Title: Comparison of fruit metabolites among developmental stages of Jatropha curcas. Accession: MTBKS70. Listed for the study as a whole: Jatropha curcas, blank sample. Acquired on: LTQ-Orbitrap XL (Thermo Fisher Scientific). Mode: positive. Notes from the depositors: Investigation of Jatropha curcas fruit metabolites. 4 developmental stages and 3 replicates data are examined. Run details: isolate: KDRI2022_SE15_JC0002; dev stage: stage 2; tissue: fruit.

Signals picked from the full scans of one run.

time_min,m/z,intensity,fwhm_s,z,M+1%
8.44,372.545,1.0e5,22,-,-
8.44,291.029,6.6e4,30,-,-
8.44,199.029,6.4e4,40,-,-
8.47,136.062,5.7e5,26,1,7
8.47,177.034,3.7e5,32,-,-
8.47,251.034,1.7e5,47,-,-
8.47,182.985,7.5e4,51,-,-
8.47,173.056,7.4e4,17,-,-
8.47,143.039,6.9e4,53,-,-
8.51,235.185,6.3e4,49,-,-
8.57,135.065,3.6e5,11,-,-
8.57,134.987,1.8e5,47,-,-
8.57,315.071,1.4e5,62,-,-
8.60,171.149,4.7e5,107,-,-
8.60,117.055,1.5e5,38,-,-
8.60,141.958,1.2e5,47,-,-
8.60,205.029,9.0e4,17,-,-
8.63,244.092,2.3e5,19,1,13
8.63,351.050,1.8e5,17,1,11
8.63,215.139,9.0e4,37,-,-
8.67,397.055,2.0e5,24,1,14
8.67,112.050,6.8e4,19,-,-
8.70,206.026,7.0e4,16,-,-
8.73,309.021,9.9e4,17,-,-
8.73,229.154,7.5e4,27,-,-
8.73,541.614,7.5e4,25,-,-
8.76,136.507,1.3e5,51,-,-
8.76,306.987,1.3e5,51,1,30
8.79,157.021,1.2e5,47,-,-
8.79,589.082,1.2e5,36,-,-
8.82,302.039,7.7e4,16,-,-
8.85,817.031,7.2e4,28,-,-
8.85,233.113,6.5e4,20,-,-
8.87,216.019,9.8e4,27,-,-
8.90,210.056,9.6e4,19,-,-
8.90,204.019,8.3e4,19,-,-
8.90,210.055,8.1e4,14,-,-
8.93,385.061,4.1e5,18,1,13
8.93,147.029,4.0e5,19,1,6
8.93,402.087,2.1e5,19,-,-
8.93,238.092,2.1e5,23,-,-
8.93,157.013,1.6e5,16,-,-
8.93,500.048,1.4e5,18,2,32
8.93,437.972,1.3e5,27,-,-
8.93,423.017,1.3e5,16,-,-
8.93,793.072,1.2e5,16,1,39
8.96,160.097,6.8e5,30,1,6
8.96,188.128,4.6e5,23,-,-
8.96,1101.695,4.0e5,349,-,-
8.96,404.034,3.5e5,18,2,33
8.96,407.043,3.4e5,19,1,16
8.96,219.134,1.9e5,23,1,10
8.96,129.018,1.8e5,19,-,-
8.96,631.007,1.1e5,19,-,-
8.96,246.145,8.3e4,23,-,-
8.96,621.052,7.8e4,21,-,-
8.99,599.057,1.6e5,21,1,27
8.99,906.428,1.4e5,28,2,90
8.99,187.126,1.3e5,408,-,-
9.02,210.066,8.0e4,18,-,-
9.05,212.008,3.6e5,30,-,-
9.05,438.980,2.7e5,27,-,-
9.05,407.030,1.3e5,28,-,-
9.05,615.035,1.2e5,23,-,-
9.05,1103.702,9.8e4,207,-,-
9.05,297.242,8.4e4,315,-,-
9.11,144.102,5.6e5,9,-,-
9.17,287.980,1.3e5,51,-,-
9.20,612.607,9.9e4,28,3,110
9.20,545.944,6.8e4,13,-,-
9.23,323.055,2.2e5,60,-,-
9.23,145.513,8.0e4,56,-,-
9.23,1123.677,7.8e4,35,-,-
9.26,309.021,1.6e5,29,1,12
9.26,206.026,7.1e4,24,-,-
9.29,127.039,4.8e5,41,-,-
9.32,122.126,2.0e5,291,-,-
9.32,227.200,6.4e4,80,-,-
9.35,177.034,4.0e5,11,-,-
9.35,130.086,3.8e5,24,1,8
9.35,397.055,2.3e5,31,1,13
9.35,251.034,1.2e5,29,-,-
9.35,300.289,1.1e5,24,1,16
9.38,218.060,1.1e5,33,-,-
9.38,176.032,9.2e4,20,-,-
9.38,221.023,6.8e4,29,-,-
9.38,279.159,6.7e4,33,-,-
9.38,269.211,6.6e4,26,-,-
9.41,255.232,2.5e5,431,1,23
9.41,130.008,1.4e5,33,-,-
9.41,204.027,1.2e5,28,-,-
9.41,166.035,1.2e5,603,-,-
9.41,297.058,1.1e5,20,-,-
9.41,182.985,8.0e4,29,-,-
9.44,177.034,4.2e5,13,-,-
9.44,328.321,1.2e5,24,-,-
9.44,267.268,1.2e5,323,1,16
9.44,284.266,1.2e5,142,-,-
9.44,223.058,7.4e4,22,-,-
9.48,134.987,2.4e5,27,-,-
9.48,201.993,1.1e5,29,-,-
9.51,141.959,1.2e5,22,-,-
9.51,195.063,6.8e4,24,-,-
9.54,607.207,2.8e5,9,1,30
9.54,624.234,2.1e5,9,-,-
9.54,146.092,1.5e5,7,-,-
9.54,193.071,1.4e5,111,-,-
9.54,177.039,1.0e5,9,-,-
9.54,104.115,7.6e4,166,-,-
9.54,348.140,7.6e4,11,-,-
9.57,348.070,2.2e5,7,-,-
9.57,356.118,1.1e5,5,-,-
9.57,219.134,8.3e4,12,-,-
9.60,133.032,5.3e5,5,-,-
9.60,522.203,3.0e5,7,-,-
9.60,159.113,1.9e5,5,-,-
9.60,231.097,1.8e5,5,-,-
9.60,325.113,1.7e5,7,-,-
9.60,144.605,1.5e5,7,-,-
9.60,162.112,1.5e5,7,-,-
9.60,174.118,1.1e5,12,-,-
9.60,222.097,1.1e5,7,-,-
9.60,205.029,1.1e5,5,-,-
9.60,220.118,1.1e5,7,-,-
9.60,206.139,8.2e4,7,-,-
9.60,487.165,7.7e4,7,-,-
9.60,256.139,7.5e4,9,-,-
9.60,307.024,6.5e4,5,-,-
9.63,332.562,6.5e5,7,-,-
9.63,664.116,6.4e5,7,-,-
9.63,189.123,5.0e5,7,-,-
9.63,187.108,4.5e5,10,-,-
9.63,218.102,4.1e5,7,-,-
9.63,463.167,4.1e5,5,-,-
9.63,351.050,3.5e5,7,-,-
9.63,117.055,3.5e5,7,-,-
9.63,175.108,3.2e5,7,-,-
9.63,104.053,2.3e5,7,-,-
9.63,168.066,2.3e5,7,-,-
9.63,148.097,1.8e5,7,-,-
9.63,147.065,1.8e5,9,-,-
9.63,244.129,1.4e5,9,-,-
9.63,136.058,1.4e5,7,-,-
9.63,252.637,1.4e5,5,-,-
9.63,479.198,1.0e5,7,-,-
9.63,152.071,9.9e4,7,-,-
9.63,342.085,8.8e4,5,-,-
9.63,406.145,8.0e4,5,-,-
9.63,333.177,7.9e4,7,-,-
9.63,129.055,7.0e4,14,-,-
9.63,142.086,6.3e4,7,-,-
9.65,187.024,5.1e5,9,-,-
9.65,124.039,4.5e5,7,-,-
9.65,169.013,2.3e5,7,-,-
9.65,242.990,1.8e5,7,-,-
9.65,333.081,1.8e5,10,1,15
9.65,328.089,1.4e5,10,-,-
9.65,113.023,1.4e5,12,-,-
9.65,314.021,1.3e5,7,-,-
9.65,227.016,1.3e5,7,-,-
9.65,139.050,1.0e5,5,-,-
9.65,246.145,9.3e4,9,-,-
9.65,266.123,7.3e4,9,-,-
9.68,205.034,1.8e5,7,-,-
9.68,173.056,1.5e5,9,-,-
9.68,615.035,1.2e5,10,-,-
9.68,210.065,9.5e4,10,-,-
9.68,210.055,8.4e4,15,-,-
9.71,404.034,3.8e5,9,2,37
9.71,438.980,3.0e5,12,1,12
9.71,402.087,2.9e5,9,1,15
9.71,238.092,2.2e5,9,-,-
9.71,500.048,2.0e5,7,2,37
9.71,599.057,1.6e5,10,1,28
9.71,906.428,1.3e5,14,2,100
9.71,437.972,1.2e5,14,-,-
9.71,631.007,1.1e5,9,-,-
9.71,346.124,9.0e4,7,-,-
9.71,817.031,6.3e4,12,-,-
9.74,147.029,6.1e5,9,1,5
9.74,385.061,5.9e5,9,1,12
9.74,407.043,4.2e5,10,1,11
9.74,129.018,2.7e5,9,-,-
9.74,157.013,2.1e5,9,-,-
9.74,793.073,1.5e5,9,1,25
9.74,423.017,1.1e5,9,-,-
9.74,621.052,8.5e4,9,-,-
9.74,807.062,7.8e4,10,-,-
9.74,210.067,7.3e4,10,-,-
9.77,188.092,1.7e5,19,-,-
9.77,407.030,1.2e5,14,-,-
9.80,212.008,2.8e5,16,2,15
9.80,206.102,1.1e5,19,-,-
9.80,290.134,1.0e5,11,-,-
9.80,281.008,1.0e5,11,-,-
9.80,314.144,8.5e4,11,-,-
9.80,206.066,8.1e4,21,-,-
9.83,287.980,1.1e5,21,-,-
9.83,589.082,7.4e4,16,-,-
9.86,177.034,3.2e5,9,-,-
9.86,397.055,1.9e5,15,1,12
9.86,309.021,1.7e5,11,-,-
9.86,392.287,1.1e5,293,-,-
9.86,612.607,1.0e5,13,-,-
9.86,613.275,6.5e4,7,-,-
9.95,162.076,6.4e5,15,1,6
9.98,127.039,4.6e5,30,-,-
9.98,119.107,9.0e4,219,-,-
9.98,176.055,8.6e4,19,-,-
10.02,246.145,9.7e4,12,-,-
10.05,251.034,1.6e5,85,-,-
10.08,217.118,1.3e5,27,-,-
10.08,297.039,6.3e4,49,-,-
10.11,215.139,1.6e5,17,1,12
10.14,315.071,4.1e5,15,1,15
10.14,160.060,1.1e5,15,-,-
10.17,177.034,4.7e5,19,-,-
10.17,130.008,1.6e5,168,-,-
10.24,332.134,6.5e5,13,1,14
10.24,391.284,3.0e5,706,-,-
10.27,540.612,4.1e5,242,3,97
10.27,818.412,2.5e5,170,2,98
10.27,123.055,9.1e4,15,-,-
10.27,436.342,7.2e4,109,-,-
10.30,1118.722,2.0e5,150,1,76
10.30,551.351,1.7e5,116,2,57
10.30,179.013,9.6e4,106,-,-
10.33,245.113,4.2e5,13,1,10
10.33,170.081,4.1e5,13,1,9
10.33,174.076,2.4e5,21,-,-
10.33,1139.651,7.4e4,132,-,-
10.36,171.149,4.5e5,146,-,-
10.36,188.092,2.9e5,11,-,-
10.36,206.102,2.2e5,11,-,-
10.36,176.055,1.1e5,13,-,-
10.36,201.993,1.1e5,104,-,-
10.36,181.011,8.8e4,102,-,-
10.36,227.034,8.1e4,92,-,-
10.36,130.526,8.0e4,30,-,-
10.36,553.261,8.0e4,24,-,-
10.36,221.023,6.8e4,87,-,-
10.36,185.117,6.7e4,48,-,-
10.39,297.058,1.5e5,105,1,13
10.39,218.060,1.5e5,122,-,-
10.39,328.321,1.1e5,103,-,-
10.39,193.131,7.6e4,30,-,-
10.39,235.174,6.4e4,32,-,-
10.43,223.058,1.2e5,114,-,-
10.46,219.134,1.3e5,15,-,-
10.46,132.102,8.3e4,13,-,-
10.49,130.050,3.5e5,18,-,-
10.52,307.091,8.9e4,15,-,-
10.55,177.034,4.6e5,11,-,-
10.58,319.062,2.7e5,15,-,-
10.61,269.161,1.8e5,17,1,12
10.61,429.118,1.2e5,15,2,31
10.67,157.013,1.2e5,13,-,-
10.67,175.024,1.1e5,15,-,-
10.70,113.035,6.9e5,9,-,-
10.73,177.034,5.4e5,12,-,-
10.73,134.987,2.3e5,124,-,-
10.73,819.415,1.3e5,136,-,-
10.73,182.985,9.9e4,161,-,-
10.73,834.407,8.6e4,85,-,-
10.76,195.063,9.6e4,107,-,-
10.76,176.092,6.4e4,11,-,-
10.80,174.076,2.2e5,14,-,-
10.90,235.185,9.3e4,75,-,-
10.90,411.951,6.5e4,18,-,-
10.93,177.034,4.6e5,12,-,-
10.93,127.039,4.0e5,60,-,-
10.93,205.118,1.5e5,16,-,-
11.03,489.146,1.6e5,18,1,23
11.07,132.102,4.2e5,8,-,-
11.07,141.959,1.3e5,107,-,-
11.07,834.908,7.3e4,48,-,-
11.07,176.013,6.8e4,71,-,-
11.10,219.134,1.9e5,14,-,-
11.10,1146.754,7.8e4,60,1,66
11.10,213.148,7.7e4,171,-,-
11.10,553.261,7.4e4,51,3,69
11.10,249.206,6.3e4,121,-,-
11.13,283.263,6.0e5,326,-,-
11.13,177.034,4.9e5,8,-,-
11.13,269.247,1.0e5,308,-,-
11.13,264.071,7.3e4,16,-,-
11.17,281.247,9.6e4,168,1,24
11.17,250.153,7.4e4,14,2,22
11.17,157.013,7.1e4,16,-,-
11.24,223.020,1.1e5,20,-,-
11.27,382.029,8.6e4,295,-,-
11.34,545.943,7.4e4,51,-,-
11.34,411.700,7.0e4,12,2,36
11.34,206.102,6.9e4,12,-,-
11.37,188.092,1.2e5,14,-,-
11.37,219.050,1.1e5,30,-,-
11.40,269.081,1.2e5,102,-,-
11.40,114.055,6.4e4,14,-,-
11.43,282.118,9.0e4,33,-,-
11.43,125.986,7.5e4,102,-,-
11.43,235.175,6.4e4,26,-,-
11.46,232.129,1.0e5,11,-,-
11.50,177.034,4.6e5,16,-,-
11.50,254.087,1.6e5,30,-,-
11.50,625.275,9.2e4,156,-,-
11.56,189.123,2.5e5,11,-,-
11.56,107.599,1.7e5,15,-,-
11.59,260.197,3.3e5,14,1,13
11.59,130.602,1.6e5,13,-,-
11.59,264.071,1.2e5,10,-,-
11.59,317.218,6.5e4,14,-,-
11.61,229.154,4.1e5,40,-,-
11.61,513.104,4.0e5,9,-,-
11.61,190.071,3.7e5,12,-,-
11.61,260.160,1.7e5,12,-,-
11.61,511.573,1.0e5,7,-,-
11.61,361.046,1.0e5,9,-,-
11.61,171.534,9.8e4,9,-,-
11.61,162.529,8.7e4,12,-,-
11.61,245.081,7.8e4,9,-,-
11.61,139.050,7.1e4,9,-,-
11.64,233.149,2.3e5,11,-,-
11.64,315.040,2.3e5,9,-,-
11.64,264.050,1.8e5,9,2,22
11.64,361.064,1.6e5,12,-,-
11.64,183.042,1.6e5,12,-,-
11.64,757.174,1.4e5,7,-,-
11.64,133.049,1.3e5,11,-,-
11.64,1124.681,1.0e5,79,-,-
11.64,129.055,1.0e5,18,-,-
11.64,421.121,8.8e4,12,-,-
11.64,306.166,8.0e4,9,-,-
11.64,246.074,7.6e4,7,-,-
11.64,172.060,7.2e4,32,-,-
11.64,345.001,7.2e4,12,-,-
11.67,147.065,2.1e5,14,-,-
11.67,387.061,8.9e4,9,-,-
11.70,784.271,1.2e5,7,1,30
11.70,767.245,8.1e4,7,-,-
11.70,193.070,6.4e4,15,-,-
11.73,385.128,2.1e5,9,-,-
11.73,304.150,8.7e4,20,-,-
11.73,739.250,7.1e4,7,-,-
11.76,193.068,6.4e5,7,-,-
11.76,188.121,9.0e4,9,-,-
11.76,230.102,7.3e4,497,-,-
11.80,347.192,1.8e5,9,-,-
11.80,512.160,1.5e5,24,-,-
11.80,165.054,1.4e5,7,-,-
11.80,175.108,1.0e5,9,-,-
11.80,246.145,7.9e4,15,-,-
11.80,334.160,7.4e4,11,-,-
11.80,188.115,6.4e4,9,-,-
11.83,448.240,1.1e5,9,-,-
11.83,314.144,1.1e5,9,-,-
11.83,276.101,7.7e4,9,-,-
11.86,279.029,5.7e5,11,1,8
11.86,230.024,4.4e5,15,1,7
11.86,321.076,3.6e5,11,1,12
11.86,261.018,1.5e5,9,-,-
11.86,207.008,1.2e5,15,-,-
11.86,310.139,1.0e5,7,-,-
11.86,188.997,9.8e4,15,-,-
11.86,213.980,9.5e4,9,-,-
11.86,441.081,8.6e4,13,-,-
11.86,101.023,8.6e4,9,-,-
11.86,283.128,8.4e4,9,-,-
11.86,120.021,8.1e4,13,-,-
11.86,235.021,6.8e4,19,-,-
11.86,119.034,6.8e4,9,-,-
11.89,249.055,3.1e5,15,1,11
11.89,161.081,1.9e5,19,-,-
11.89,145.068,1.2e5,704,-,-
11.89,297.039,1.0e5,11,-,-
11.89,248.034,1.0e5,15,-,-
11.89,143.070,9.0e4,13,-,-
11.89,227.139,7.9e4,15,-,-
11.89,323.055,7.2e4,19,-,-
11.92,188.055,5.5e5,13,1,7
11.92,260.160,3.2e5,9,1,11
11.92,320.181,2.9e5,9,-,-
11.92,247.165,1.7e5,9,-,-
11.92,170.045,8.8e4,15,-,-
11.92,297.108,7.3e4,8,-,-
11.92,199.133,6.5e4,43,-,-
11.92,309.118,6.4e4,7,-,-
11.95,177.034,3.9e5,17,-,-
11.95,276.155,1.5e5,11,-,-
11.95,350.108,6.6e4,21,-,-
11.95,846.308,6.5e4,8,-,-
11.98,237.090,1.1e5,11,-,-
11.98,829.282,7.7e4,9,-,-
12.01,318.166,2.2e5,9,1,11
12.01,258.145,1.9e5,11,-,-
12.04,233.149,4.5e5,9,1,12
12.04,233.113,1.4e5,13,-,-
12.04,269.081,1.4e5,27,-,-
12.04,304.150,7.2e4,9,-,-
12.04,227.034,7.1e4,27,-,-
12.07,136.076,1.7e5,9,-,-
